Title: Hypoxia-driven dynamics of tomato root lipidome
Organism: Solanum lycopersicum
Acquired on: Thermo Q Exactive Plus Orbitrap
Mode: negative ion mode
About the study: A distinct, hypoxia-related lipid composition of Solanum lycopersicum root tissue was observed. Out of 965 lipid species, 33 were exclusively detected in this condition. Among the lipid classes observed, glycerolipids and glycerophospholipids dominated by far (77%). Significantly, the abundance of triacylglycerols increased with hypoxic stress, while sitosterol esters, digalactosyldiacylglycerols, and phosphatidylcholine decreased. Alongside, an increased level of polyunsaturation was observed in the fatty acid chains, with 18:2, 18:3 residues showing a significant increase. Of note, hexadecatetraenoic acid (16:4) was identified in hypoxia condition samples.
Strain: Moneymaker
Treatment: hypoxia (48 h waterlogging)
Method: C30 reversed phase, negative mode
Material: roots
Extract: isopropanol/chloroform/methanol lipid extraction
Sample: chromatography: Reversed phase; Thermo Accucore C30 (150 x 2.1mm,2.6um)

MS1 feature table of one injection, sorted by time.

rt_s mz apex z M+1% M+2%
1406 159.0391 6.2e4 - - -
1406 115.9596 6.2e4 - - -
1406 160.9344 5.9e4 - - -
1406 303.8985 5.2e4 - - -
1406 135.8935 5.1e4 - - -
1406 335.8560 5.0e4 - - -
1407 668.6202 2.0e5 1 47 -
1407 792.6337 8.9e4 1 39 -
1407 115.9239 7.2e4 - - -
1409 838.6319 2.7e5 1 58 19
1409 724.6463 2.2e5 1 53 -
1413 146.9223 3.0e5 - - -
1415 112.9976 7.3e4 - - -
1416 132.9221 3.6e5 - - -
1417 113.0234 1.3e5 - - -
1418 898.6988 1.3e5 1 62 26
1418 883.6668 3.2e5 1 57 19
1419 845.6511 5.3e4 1 61 -
1419 952.7371 7.5e4 1 54 -
1422 974.5635 5.6e4 - - -
1423 975.5628 1.0e5 1 71 28
1423 127.0387 9.5e4 - - -
1424 894.6204 6.1e4 1 54 -
1427 371.2237 1.2e5 - - -
1429 780.6336 1.5e5 1 46 -
1429 699.5936 6.5e4 1 48 -
1430 597.1885 2.4e5 - - -
1430 353.2122 1.1e5 1 28 -
1430 341.2398 6.0e4 - - -
1432 112.9445 1.9e5 - - -
1432 437.2056 1.8e5 1 30 -
1432 158.9811 7.2e4 - - -
1432 912.6700 6.4e4 - - -
1432 978.7525 5.7e4 1 55 -
1432 115.8795 5.3e4 - - -
1434 160.9728 3.4e5 - - -
1434 117.9177 2.5e5 - - -
1435 133.9223 3.7e5 - - -
1435 792.6334 2.1e5 1 47 -
1435 112.9799 2.0e5 - - -
1435 838.6236 1.4e5 1 71 -
1435 407.1686 9.9e4 - - -
1435 118.9351 9.5e4 - - -
1435 158.8919 6.8e4 - - -
1435 158.9674 6.5e4 - - -
1435 552.2023 5.9e4 - - -
1435 160.9900 5.7e4 - - -
1435 159.0406 5.3e4 - - -
1435 115.9405 5.0e4 - - -
1437 383.2592 4.1e5 1 36 -
1437 113.0230 3.1e5 - - -
1437 142.9278 2.8e5 - - -
1437 224.8798 1.7e5 - - -
1437 130.9277 1.6e5 - - -
1437 160.9173 1.6e5 - - -
1437 136.8904 1.2e5 - - -
1437 845.6509 9.3e4 1 63 -
1437 112.9977 8.7e4 - - -
1437 112.9895 8.2e4 - - -
1437 130.0497 6.7e4 - - -
1437 159.0389 6.2e4 - - -
1437 101.9400 5.9e4 - - -
1437 115.9234 5.9e4 - - -
1437 158.9898 5.1e4 - - -
1439 101.9323 3.1e5 - - -
1439 189.9203 2.9e5 - - -
1439 415.2239 2.0e5 1 28 -
1439 145.9301 1.9e5 - - -
1439 218.8774 1.5e5 - - -
1439 131.9143 1.4e5 - - -
1439 180.9724 1.2e5 - - -
1439 184.8890 9.0e4 1 20 83
1439 173.9253 7.2e4 - - -
1439 101.9227 6.8e4 - - -
1439 299.9190 6.7e4 - - -
1439 290.8656 6.3e4 - - -
1439 189.8881 6.2e4 - - -
1439 206.8827 6.0e4 - - -
1439 940.7009 5.3e4 1 67 -
1439 210.8481 5.3e4 - - -
1440 222.8777 4.2e5 - - -
1440 231.9313 3.0e5 - - -
1440 220.8769 2.9e5 - - -
1440 258.9007 2.8e5 - - -
1440 216.8791 2.4e5 - - -
1440 112.9883 2.3e5 - - -
1440 261.9141 1.6e5 - - -
1440 643.1783 1.6e5 1 56 -
1440 190.8875 1.5e5 - - -
1440 200.8582 1.4e5 - - -
1440 213.9101 1.4e5 - - -
1440 342.8550 1.3e5 - - -
1440 188.8870 1.0e5 - - -
1440 206.9721 9.7e4 - - -
1440 127.0387 9.5e4 - - -
1440 157.8999 8.7e4 - - -
1440 158.8919 8.2e4 - - -
1440 164.8944 7.1e4 - - -
1440 192.8896 7.0e4 - - -
1440 236.9299 6.9e4 - - -
1440 330.8569 6.5e4 - - -
1440 333.8559 6.3e4 - - -
1440 271.0160 6.3e4 - - -
1440 158.9689 5.9e4 - - -
1440 259.9008 5.9e4 - - -
1440 160.9344 5.6e4 - - -
1440 197.9624 5.5e4 - - -
1440 583.1363 5.4e4 1 36 -
1440 206.8502 5.3e4 - - -
1440 340.8593 4.9e4 - - -
1442 113.9248 4.5e5 - - -
1442 134.8934 4.0e5 - - -
1442 114.9327 3.4e5 - - -
1442 118.9228 3.3e5 - - -
1442 100.9245 2.6e5 1 10 27
1442 219.8781 2.5e5 - - -
1442 248.9602 2.3e5 - - -
1442 551.1986 2.2e5 - - -
1442 221.8783 1.6e5 - - -
1442 160.8916 1.5e5 - - -
1442 187.8880 1.1e5 - - -
1442 598.1911 1.0e5 1 28 -
1442 336.8556 9.8e4 - - -
1442 210.9159 9.0e4 - - -
1442 332.8265 8.0e4 - - -
1442 251.8852 7.7e4 - - -
1442 161.8929 7.5e4 - - -
1442 183.8970 7.4e4 - - -
1442 196.8538 7.2e4 - - -
1442 294.9501 7.2e4 - - -
1442 115.9238 7.0e4 - - -
1442 319.8726 6.8e4 - - -
1442 334.8548 5.9e4 - - -
1442 329.9016 5.0e4 - - -
1442 144.9586 5.0e4 - - -
1442 124.9900 4.9e4 - - -
1443 112.9456 1.9e5 - - -
1443 159.8928 1.4e5 - - -
1443 156.8938 1.3e5 - - -
1443 228.9053 1.2e5 - - -
1443 134.9205 1.1e5 - - -
1443 128.9272 7.2e4 - - -
1443 111.0074 6.5e4 - - -
1443 115.8783 6.1e4 - - -
1443 212.8490 5.8e4 - - -
1443 284.8671 5.8e4 - - -
1443 233.9302 5.8e4 - - -
1443 158.9089 5.8e4 - - -
1443 214.9087 5.2e4 - - -
1445 822.6443 2.5e5 1 44 -
1445 112.9874 2.0e5 - - -
1445 162.8924 1.9e5 - - -
1445 114.9884 1.7e5 - - -
1445 341.8572 1.5e5 - - -
1445 814.6331 7.7e4 - - -
1445 815.6371 7.2e4 - - -
1445 343.8525 7.2e4 - - -
1445 204.8819 6.5e4 - - -
1445 288.8649 6.1e4 - - -
1445 682.6354 5.5e4 - - -
1447 754.6566 3.9e5 1 61 16
1447 928.7012 3.8e5 1 50 19
1447 138.0184 3.1e5 - - -
1447 868.6340 1.2e5 1 82 -
1447 112.9809 1.1e5 - - -
1447 239.0596 6.1e4 - - -
1447 483.1955 6.0e4 - - -
1447 313.0784 5.3e4 - - -
1448 966.7532 7.1e4 - - -
1451 127.0387 8.8e4 - - -
1451 912.7147 8.0e4 1 61 21
1456 983.7318 1.3e5 1 61 25
1457 840.6483 2.8e5 1 55 -
1459 991.7456 1.4e5 1 58 21
1459 127.0387 8.1e4 - - -
1461 726.6618 2.4e5 1 43 -
1461 113.0238 1.5e5 - - -
1461 100.9244 1.1e5 - - -
1462 118.9351 6.2e4 - - -
1464 852.6486 2.6e5 1 60 17
1464 145.9301 1.4e5 - - -
1464 682.6357 7.9e4 - - -
1464 200.8582 7.5e4 - - -
1464 161.8930 6.6e4 - - -
1464 176.9124 5.5e4 - - -
1465 145.9224 4.0e5 1 9 -
1465 248.9602 2.3e5 - - -
1465 219.8781 2.3e5 - - -
1465 216.8791 2.0e5 - - -
1465 100.9245 1.9e5 - - -
1465 221.8783 1.4e5 - - -
1465 224.8798 1.3e5 - - -
1465 258.9007 1.1e5 - - -
1465 184.8889 9.9e4 - - -
1465 188.8870 9.5e4 - - -
1465 131.9143 9.3e4 - - -
1465 156.8938 8.5e4 - - -
1465 197.9625 7.9e4 - - -
1465 164.8944 7.3e4 - - -
1465 183.8970 7.1e4 - - -
